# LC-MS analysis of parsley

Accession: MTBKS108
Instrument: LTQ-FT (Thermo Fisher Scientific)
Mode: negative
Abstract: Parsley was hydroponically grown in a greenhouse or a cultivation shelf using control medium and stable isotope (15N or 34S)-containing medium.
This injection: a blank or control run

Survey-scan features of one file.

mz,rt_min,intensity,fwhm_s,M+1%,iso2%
257.2123,92.94,2.9e3,55,-,-
690.9461,93.08,3.0e3,19,-,-
271.2278,93.17,3.6e3,66,-,-
614.1616,93.26,3.4e3,39,-,-
552.7436,93.26,3.0e3,22,-,-
690.9261,93.26,3.0e3,22,-,-
614.1454,93.31,3.0e3,19,-,-
614.1684,93.58,3.3e3,36,-,-
690.9348,93.58,2.9e3,25,-,-
552.7514,93.58,2.8e3,36,-,-
614.1853,93.72,3.5e3,11,-,-
614.1760,94.09,3.3e3,47,-,-
552.7592,94.09,2.9e3,39,-,-
407.2653,94.18,4.6e3,47,-,-
614.1535,94.18,3.4e3,58,-,-
690.9199,94.18,3.2e3,30,-,-
1105.4541,94.18,3.0e3,47,-,-
552.7394,94.18,2.6e3,52,-,-
407.2833,94.22,7.1e3,220,-,-
421.2626,94.27,3.3e3,162,-,-
494.9694,94.27,2.9e3,137,-,-
552.7168,94.32,2.6e3,14,-,-
614.1650,94.45,3.5e3,14,-,-
690.9325,94.50,3.1e3,38,-,-
614.1407,94.59,2.9e3,19,-,-
690.9055,94.59,2.7e3,33,-,-
454.2742,94.73,2.7e3,47,-,-
271.2279,94.77,4.3e3,104,-,-
614.1306,95.05,2.6e3,28,-,-
614.1644,95.19,3.5e3,22,-,-
690.9320,95.19,3.4e3,16,-,-
552.7505,95.19,2.6e3,30,-,-
381.2597,95.23,2.6e3,186,-,-
391.2886,95.32,4.6e3,90,-,-
454.2743,95.32,2.7e3,33,-,-
614.1276,95.55,3.2e3,16,-,-
690.8970,95.55,2.9e3,25,-,-
454.2741,95.73,3.4e3,33,-,-
614.1440,95.73,2.9e3,44,-,-
552.7407,95.87,2.6e3,57,-,-
407.2834,96.19,9.0e3,167,22,-
271.2279,96.23,5.8e3,79,-,-
690.9373,96.28,3.2e3,38,-,-
614.1684,96.28,3.0e3,33,-,-
421.2625,96.28,2.9e3,30,35,-
552.7522,96.28,2.9e3,79,-,-
357.2466,96.37,2.9e3,117,-,-
614.1555,96.42,3.7e3,93,-,-
614.1436,96.51,3.7e3,19,-,-
552.7316,96.51,3.0e3,25,-,-
399.2515,96.51,2.9e3,150,35,-
552.7446,96.55,2.7e3,30,-,-
454.2742,96.60,2.9e3,44,-,-
614.1659,96.73,3.6e3,16,-,-
271.2278,96.78,8.7e3,27,-,-
403.2521,96.92,4.3e3,178,-,-
614.1748,96.92,2.8e3,8,-,-
467.2322,97.05,2.7e3,71,-,-
647.4921,97.10,3.4e3,57,-,-
1381.8399,97.10,2.7e3,16,-,-
679.5003,97.23,3.6e3,60,52,-
633.5133,97.28,2.7e3,76,-,-
357.2467,97.28,2.6e3,24,-,-
271.2278,97.32,1.3e4,46,-,-
379.2440,97.32,2.5e3,71,-,-
614.1808,97.41,3.4e3,22,-,-
690.9524,97.41,3.0e3,16,-,-
552.7380,97.55,3.3e3,71,-,-
357.2468,97.69,2.6e3,217,-,-
787.4482,97.78,3.7e3,145,-,-
614.1472,97.78,3.6e3,27,-,-
690.9121,97.82,3.4e3,19,-,-
614.1357,97.91,3.3e3,33,-,-
407.2654,97.96,7.4e3,210,27,11
614.1573,98.01,3.9e3,25,-,-
690.9247,98.01,3.7e3,41,-,-
552.7414,98.01,2.9e3,11,-,-
789.6214,98.01,2.7e3,57,-,-
690.9387,98.10,2.7e3,25,-,-
614.1697,98.10,2.6e3,19,-,-
614.1255,98.60,3.5e3,14,-,-
690.8883,98.60,2.8e3,17,-,-
737.5065,98.74,2.6e3,72,-,-
552.7177,98.79,2.7e3,33,-,-
614.1331,98.83,3.2e3,33,-,-
614.1634,99.06,2.8e3,22,-,-
614.1424,99.24,4.1e3,33,-,-
1381.7791,99.24,2.6e3,57,-,-
552.7342,99.29,2.8e3,54,-,-
690.8866,99.33,3.1e3,16,-,-
614.1267,99.33,3.1e3,19,-,-
690.8955,99.38,4.0e3,70,-,-
552.7165,99.38,2.7e3,24,-,-
544.9661,99.42,1.1e5,57,9,-
454.2744,99.42,4.6e3,145,-,-
552.7246,99.51,2.9e3,19,-,-
480.9702,99.56,8.8e4,60,9,-
690.9091,99.78,3.6e3,123,-,-
444.2455,99.78,3.1e3,90,-,-
1105.4292,99.78,2.7e3,79,-,-
854.4892,99.87,3.3e3,136,58,-
614.1360,100.05,2.8e3,21,-,-
454.2740,100.10,7.8e3,40,10,-
1089.8005,100.10,4.8e3,70,-,-
251.0715,100.14,1.2e4,13,-,-
1078.7700,100.14,1.1e4,310,-,-
893.6515,100.14,4.4e3,10,-,-
391.2885,100.14,3.3e3,74,-,-
894.9451,100.18,4.1e3,97,-,-
483.0748,100.18,3.8e3,340,-,-
421.2627,100.23,5.2e3,13,-,-
844.9487,100.23,3.4e3,92,-,-
1105.4562,100.23,3.2e3,18,-,-
789.6191,100.23,3.1e3,20,-,-
994.9397,100.23,2.8e3,64,-,-
408.2865,100.23,2.5e3,15,-,-
461.2347,100.27,4.8e3,84,-,-
520.4669,100.27,3.0e3,225,-,-
1354.0195,100.27,3.0e3,232,-,-
454.2742,100.31,1.4e4,15,-,-
444.2451,100.31,1.2e4,25,-,-
1080.7689,100.31,5.6e3,226,71,25
481.7810,100.31,2.8e3,353,-,-
517.9688,100.31,2.6e3,183,-,-
784.4491,100.35,2.0e4,128,-,-
516.2221,100.35,6.4e3,165,-,-
614.1448,100.35,5.4e3,25,-,-
690.9116,100.35,4.9e3,23,-,-
1033.8435,100.40,3.8e3,65,-,-
944.9419,100.40,3.3e3,110,-,-
443.2241,100.44,1.4e4,56,-,-
744.4909,100.44,9.2e3,92,30,-
413.2312,100.44,5.9e3,149,-,-
614.1724,100.44,4.9e3,15,-,-
548.1941,100.44,3.9e3,141,-,-
389.2731,100.44,3.8e3,149,-,-
430.2478,100.44,3.6e3,33,-,-
1343.9036,100.44,3.1e3,206,-,-
799.5345,100.44,2.9e3,61,-,-
400.2547,100.44,2.5e3,18,-,-
454.2739,100.48,1.5e4,15,-,-
785.4519,100.48,1.0e4,90,-,-
457.2033,100.48,3.3e3,92,-,-
496.3501,100.48,2.8e3,15,-,-
786.4456,100.52,1.3e4,82,50,8
614.1611,100.52,5.3e3,15,-,-
494.9698,100.52,5.3e3,97,-,-
445.2211,100.52,4.4e3,77,22,-
690.9329,100.52,4.4e3,36,-,-
1034.8458,100.52,3.2e3,76,-,-
615.7966,100.52,2.8e3,284,-,-
743.4872,100.57,2.1e4,98,-,-
425.2132,100.57,4.4e3,82,-,-
440.2870,100.57,4.2e3,54,-,-
552.7457,100.57,4.1e3,46,-,-
797.4756,100.57,3.2e3,33,-,-
444.2274,100.57,2.9e3,31,-,-
475.2140,100.61,4.1e3,128,-,-
519.3388,100.61,2.8e3,18,-,-
524.9606,100.65,6.2e3,26,-,-
271.2280,100.65,2.9e3,23,-,-
788.4410,100.65,2.7e3,97,-,-
446.2425,100.69,6.0e3,41,-,-
424.2738,100.69,4.0e3,95,-,-
789.6159,100.69,4.0e3,26,-,-
520.7177,100.69,4.0e3,300,-,-
412.2374,100.69,3.7e3,131,-,-
1105.4557,100.69,3.6e3,26,-,-
1125.8875,100.69,3.5e3,209,-,-
520.3418,100.69,3.2e3,74,-,-
1348.9412,100.69,2.8e3,254,-,-
531.2486,100.74,9.6e3,113,-,-
431.2418,100.74,6.7e3,146,-,-
1120.6272,100.74,5.3e3,211,-,-
1127.6516,100.74,4.8e3,170,-,-
1122.3752,100.74,4.3e3,209,-,-
480.4941,100.74,3.7e3,271,-,-
482.1038,100.74,3.2e3,361,-,-
693.5164,100.74,2.9e3,31,51,-
453.2526,100.74,2.9e3,41,-,-
421.2629,100.78,7.5e3,100,-,-
398.2582,100.78,7.0e3,206,-,-
690.9000,100.78,5.4e3,18,-,-
570.1991,100.78,4.6e3,72,-,-
435.2422,100.78,4.4e3,74,-,-
403.2525,100.78,3.6e3,84,-,-
496.3499,100.78,3.2e3,23,-,-
438.2531,100.78,2.9e3,196,-,-
709.4821,100.82,1.3e4,296,44,-
691.3984,100.82,9.3e3,13,37,-
701.4274,100.82,6.8e3,8,51,-
285.2436,100.82,6.2e3,31,-,-
614.1496,100.82,5.4e3,33,-,-
552.7347,100.82,4.2e3,21,-,-
471.2650,100.82,2.7e3,49,-,-
502.4884,100.82,2.6e3,28,-,-
427.2106,100.82,2.6e3,28,-,-
454.2743,100.86,1.7e4,23,-,-
411.2342,100.86,1.7e4,164,-,-
521.2201,100.86,8.8e3,43,-,-
